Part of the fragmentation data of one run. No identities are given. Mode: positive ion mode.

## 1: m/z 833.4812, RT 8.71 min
833.4827 : 999
831.6342 : 78
831.5076 : 141
830.5419 : 83
830.4973 : 48
829.5792 : 77
829.4881 : 115
557.2806 : 71
543.2940 : 124
532.2551 : 111
531.2618 : 78
518.2774 : 52
517.2789 : 214
495.2900 : 67
494.3820 : 63
493.3700 : 81
358.2440 : 71
313.1775 : 62
286.1859 : 135
283.2029 : 54
121.0659 : 82

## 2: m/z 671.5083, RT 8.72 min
671.5079 : 999
669.4927 : 131
669.4215 : 100
668.4437 : 101
667.4295 : 65
373.2587 : 56
192.1335 : 81
169.1070 : 61
123.1152 : 101

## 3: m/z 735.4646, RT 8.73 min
735.4626 : 999
733.5259 : 42
733.4556 : 72
732.5825 : 37
732.4439 : 57
731.4907 : 46
717.4198 : 48
555.4080 : 60
534.4232 : 48
511.2860 : 52
510.2667 : 56
509.2720 : 153
495.3017 : 48
494.3957 : 49
493.3740 : 68
468.2616 : 46
467.2585 : 281
380.2889 : 70
379.3164 : 41
291.1910 : 57
284.2345 : 59
283.2282 : 78
190.1232 : 57
189.1267 : 56
145.1010 : 88
127.0746 : 58
110.1076 : 37

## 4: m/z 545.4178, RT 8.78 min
545.4177 : 999
543.3975 : 26
521.2546 : 38
503.2388 : 26
477.2654 : 47
476.2225 : 47
461.1911 : 25
215.1447 : 17
148.1139 : 36
134.0954 : 32

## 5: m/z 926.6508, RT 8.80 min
926.6499 : 999
906.6693 : 41
905.6779 : 38
649.4588 : 47
494.3803 : 62
493.3640 : 42
467.3553 : 56
466.5392 : 33
217.1997 : 36
172.1771 : 62
151.0756 : 68

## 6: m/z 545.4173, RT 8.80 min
545.4175 : 999
543.3888 : 45
540.6029 : 39
521.2484 : 81
503.2447 : 76
493.2560 : 32
487.2576 : 27
477.2568 : 48
476.2186 : 95
475.2071 : 33
461.2057 : 50
421.2381 : 57
419.1851 : 26
190.1201 : 58
172.0938 : 39
163.1490 : 27
148.1099 : 25
105.0712 : 40

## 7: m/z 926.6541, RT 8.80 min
926.6533 : 999
924.6461 : 42
171.1788 : 30
144.0833 : 30
123.0829 : 32

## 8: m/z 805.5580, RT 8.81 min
805.5594 : 999
803.4921 : 75
801.4898 : 82
766.5744 : 50
606.4249 : 64
493.3658 : 49
491.2654 : 75
247.1635 : 78
243.0802 : 73
230.1987 : 53
107.0851 : 94

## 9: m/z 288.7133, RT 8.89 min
288.7130 : 999
286.3067 : 135
271.2415 : 95
268.2067 : 105
267.7108 : 72
198.1491 : 145
197.1654 : 53
166.0921 : 37
163.1461 : 67
156.1384 : 362
155.1547 : 177
153.0545 : 57
140.0555 : 57
128.1447 : 52

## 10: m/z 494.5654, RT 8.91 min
494.5658 : 999
189.1483 : 34

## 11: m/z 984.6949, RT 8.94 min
984.6962 : 999
981.6714 : 20
964.7216 : 22
963.7247 : 35
717.4171 : 29
604.3651 : 18
172.1767 : 34
171.1728 : 47

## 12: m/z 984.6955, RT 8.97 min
984.6939 : 999
980.7297 : 52
964.7147 : 26
931.6959 : 24
493.3747 : 21
332.1886 : 31
256.2280 : 21
171.1757 : 27
155.0748 : 23
130.0837 : 30

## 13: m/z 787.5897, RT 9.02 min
787.5900 : 999
785.6445 : 12
785.5598 : 12
785.4849 : 28
756.5631 : 10
625.4478 : 9
607.4287 : 14
574.4490 : 15
542.4281 : 9
443.2380 : 9
323.2217 : 19
313.2728 : 9
309.2396 : 23
263.1952 : 10
223.1561 : 17
203.1795 : 9
163.1473 : 10
163.1141 : 9
149.0971 : 9
143.1426 : 9
143.0862 : 9
133.1003 : 15
93.0728 : 9

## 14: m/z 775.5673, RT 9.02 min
775.5641 : 394
773.5629 : 22
773.4818 : 24
772.6513 : 24
760.5384 : 25
759.5395 : 45
758.5416 : 123
651.3679 : 22
423.3413 : 30
327.2238 : 28
278.2234 : 24
277.2106 : 42
201.1679 : 86
200.1643 : 999
157.1365 : 68
156.1381 : 96
149.1382 : 20
134.0984 : 37
133.1004 : 37

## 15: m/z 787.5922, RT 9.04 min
787.5917 : 999
785.4642 : 6
736.4280 : 7
608.4368 : 7
607.4321 : 8
605.4158 : 5
321.2074 : 5
229.1431 : 6
221.1436 : 5
143.1451 : 5
137.0941 : 11
135.1195 : 6
133.0992 : 5
131.0838 : 7
105.0675 : 5

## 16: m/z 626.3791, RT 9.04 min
626.3774 : 600
335.1593 : 88
334.1637 : 192
333.1613 : 999

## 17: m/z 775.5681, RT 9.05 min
775.5644 : 365
773.4691 : 45
760.5558 : 51
759.5601 : 75
758.5381 : 129
637.3467 : 45
547.3692 : 39
285.2411 : 60
277.2199 : 63
201.1665 : 183
200.1645 : 999
183.1196 : 41
170.0410 : 43
156.1355 : 60
155.0828 : 62
144.1009 : 39
137.1312 : 65

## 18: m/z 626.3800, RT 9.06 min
626.3785 : 535
335.1591 : 59
334.1651 : 169
333.1617 : 999

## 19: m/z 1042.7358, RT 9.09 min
1042.7391 : 999
1040.5874 : 52
1039.5592 : 52
560.5226 : 48
365.2142 : 58

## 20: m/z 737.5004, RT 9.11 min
737.5010 : 999
735.5369 : 63
735.4725 : 115
734.5297 : 51
719.5203 : 53
559.4380 : 108
557.4187 : 79
509.2659 : 58
251.2055 : 39
241.1379 : 38
202.1721 : 56
201.1664 : 85
200.1658 : 91
169.0995 : 46
145.0999 : 40
109.1004 : 62

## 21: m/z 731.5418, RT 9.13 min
731.5458 : 302
729.5477 : 452
728.5004 : 38
715.5189 : 53
714.5153 : 124
424.4498 : 33
233.1947 : 27
201.1678 : 179
200.1646 : 999
190.1205 : 34
159.1150 : 29
156.1399 : 36
135.1150 : 34
95.0868 : 36

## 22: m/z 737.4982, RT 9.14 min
737.4966 : 999
735.5696 : 132
735.4669 : 306
577.4355 : 122
560.4389 : 173
559.4310 : 184
558.4164 : 122
447.2957 : 153
285.2441 : 135
173.1319 : 123
135.0803 : 173
97.0650 : 160

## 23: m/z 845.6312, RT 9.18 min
845.6315 : 999
842.5995 : 36
190.1238 : 23
145.1014 : 39
143.1438 : 37
129.0533 : 30

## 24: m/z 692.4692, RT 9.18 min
692.4695 : 999
690.5324 : 46
689.4570 : 31
688.5154 : 41
676.3564 : 40
672.4858 : 48
519.3295 : 31
515.4807 : 38
514.4828 : 36
496.4688 : 43
438.2767 : 31
247.1676 : 31
201.1692 : 53
200.1653 : 60
109.1021 : 48
105.0677 : 54

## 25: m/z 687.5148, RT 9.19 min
687.5102 : 377
685.4138 : 27
672.4973 : 34
671.4904 : 127
670.4888 : 208
626.4720 : 27
514.4814 : 41
277.2162 : 48
233.1864 : 35
201.1671 : 155
200.1648 : 999
156.1374 : 67
144.0998 : 24
99.0551 : 25

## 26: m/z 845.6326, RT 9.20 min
845.6328 : 999
843.6779 : 19
843.5305 : 19
236.1141 : 22
221.1523 : 17
209.1262 : 14
195.1006 : 18
165.1206 : 16
143.1417 : 22
133.1040 : 15
131.0813 : 14
117.0737 : 15
111.1191 : 17

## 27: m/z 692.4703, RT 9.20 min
692.4700 : 999
690.4473 : 34
689.5605 : 19
689.5062 : 31
689.4239 : 20
689.3481 : 20
688.5203 : 18
676.3701 : 17
673.4860 : 20
672.5001 : 26
671.4915 : 26
515.4756 : 35
514.4846 : 40
496.4708 : 33
315.1887 : 23
266.1680 : 17
256.2603 : 24
255.1443 : 18
238.2472 : 28
202.1743 : 21
201.1731 : 53
200.1654 : 23
190.1252 : 16
161.1313 : 26
157.0985 : 16

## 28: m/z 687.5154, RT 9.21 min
687.5115 : 190
672.4995 : 44
671.4916 : 104
670.4871 : 340
668.4432 : 22
515.4776 : 21
496.4713 : 31
427.2827 : 21
409.1228 : 47
391.1101 : 29
277.2138 : 29
209.1245 : 20
201.1704 : 154
200.1646 : 999
157.1432 : 25
156.1398 : 61
144.1005 : 28

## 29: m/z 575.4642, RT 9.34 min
575.4661 : 999
573.4495 : 94
561.4580 : 57
559.4510 : 74
558.4987 : 48
558.4421 : 64
556.4385 : 60
543.4601 : 55
542.4679 : 53
287.1909 : 45
229.1998 : 51
191.1864 : 91
148.1085 : 86
131.0879 : 48
129.0723 : 93

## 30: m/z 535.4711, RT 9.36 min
533.4118 : 60
533.3249 : 40
521.5085 : 170
520.5104 : 999
519.4332 : 52
518.4863 : 46
502.4989 : 114
490.4955 : 49
292.2994 : 55
282.2757 : 242
280.2618 : 38
269.1396 : 40
265.2698 : 161
264.2683 : 840
254.2481 : 59
253.2714 : 39
252.2685 : 101
236.2366 : 181
226.2157 : 73
208.2049 : 264
208.1703 : 43
121.0984 : 43

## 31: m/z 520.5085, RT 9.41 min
518.3707 : 332
270.3145 : 500
264.2687 : 999
208.2018 : 311

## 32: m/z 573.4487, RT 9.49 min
573.4482 : 999
559.4572 : 34
558.4478 : 52
556.4839 : 63
554.4696 : 71
517.4541 : 47
299.2026 : 59
246.1504 : 35
189.1622 : 35
148.1086 : 46

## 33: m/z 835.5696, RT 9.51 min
835.5705 : 225
833.5348 : 58
833.4885 : 38
832.5126 : 42
831.5105 : 34
625.3767 : 40
219.1452 : 53
218.1378 : 33
217.1436 : 125
216.1418 : 999
160.0781 : 44

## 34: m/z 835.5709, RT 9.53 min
835.5691 : 181
833.5422 : 37
832.6035 : 39
218.1386 : 100
217.1451 : 148
217.0891 : 38
216.1424 : 999
191.1074 : 38
172.1153 : 37
168.0849 : 37

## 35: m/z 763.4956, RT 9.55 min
763.4967 : 999
761.4842 : 57
561.4540 : 54
537.2967 : 99
510.2712 : 50
509.2752 : 58
496.2853 : 64
495.2906 : 119
468.2598 : 60
467.2599 : 192
445.2720 : 43
319.2228 : 80
313.2722 : 58
312.2716 : 76
311.2591 : 134
291.1952 : 169
285.2418 : 81
284.2330 : 73

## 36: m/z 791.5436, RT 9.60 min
791.5396 : 102
789.6167 : 40
789.5092 : 47
787.5079 : 50
774.5159 : 36
627.4645 : 42
609.4546 : 39
321.2346 : 31
312.2611 : 57
311.2532 : 80
279.2339 : 34
254.0977 : 26
218.1368 : 35
217.1447 : 157
216.1419 : 999
173.0927 : 27
160.0788 : 34
117.0713 : 44
105.0717 : 28

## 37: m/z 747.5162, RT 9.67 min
747.5199 : 124
745.6198 : 20
745.4827 : 45
743.5479 : 24
730.5029 : 23
550.5164 : 21
313.2716 : 27
277.2119 : 31
219.1328 : 32
218.1380 : 46
217.1447 : 178
216.1413 : 999
160.0771 : 29

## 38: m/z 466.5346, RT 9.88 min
466.5348 : 999
242.2838 : 40

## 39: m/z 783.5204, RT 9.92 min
783.5112 : 162
781.5032 : 55
765.5247 : 36
682.4033 : 32
681.4144 : 28
609.4603 : 49
541.2933 : 88
470.2735 : 33
469.2777 : 44
414.2687 : 192
413.2672 : 466
395.3040 : 74
394.4104 : 29
394.3018 : 265
393.2979 : 999
373.1057 : 59
359.2622 : 54
313.2684 : 38
307.2244 : 150
301.1476 : 30
285.2431 : 31
277.2169 : 42
243.0475 : 41
190.1172 : 36
171.1174 : 67
169.1026 : 28
133.1002 : 33

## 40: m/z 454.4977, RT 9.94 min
454.4968 : 615
452.5190 : 34
452.4806 : 34
436.4821 : 49
415.2768 : 65
414.2715 : 259
413.2654 : 999
413.1825 : 43
393.2946 : 52
301.1407 : 30
282.3117 : 29
254.2830 : 76
230.2484 : 32
226.2495 : 73
198.2193 : 45
171.0058 : 31
109.0980 : 30

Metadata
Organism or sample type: Cyanobacteria
Mass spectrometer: maXis
Dataset: Cyanobacteria Plate 32 33 34
Keywords: cyanobacterial extracts
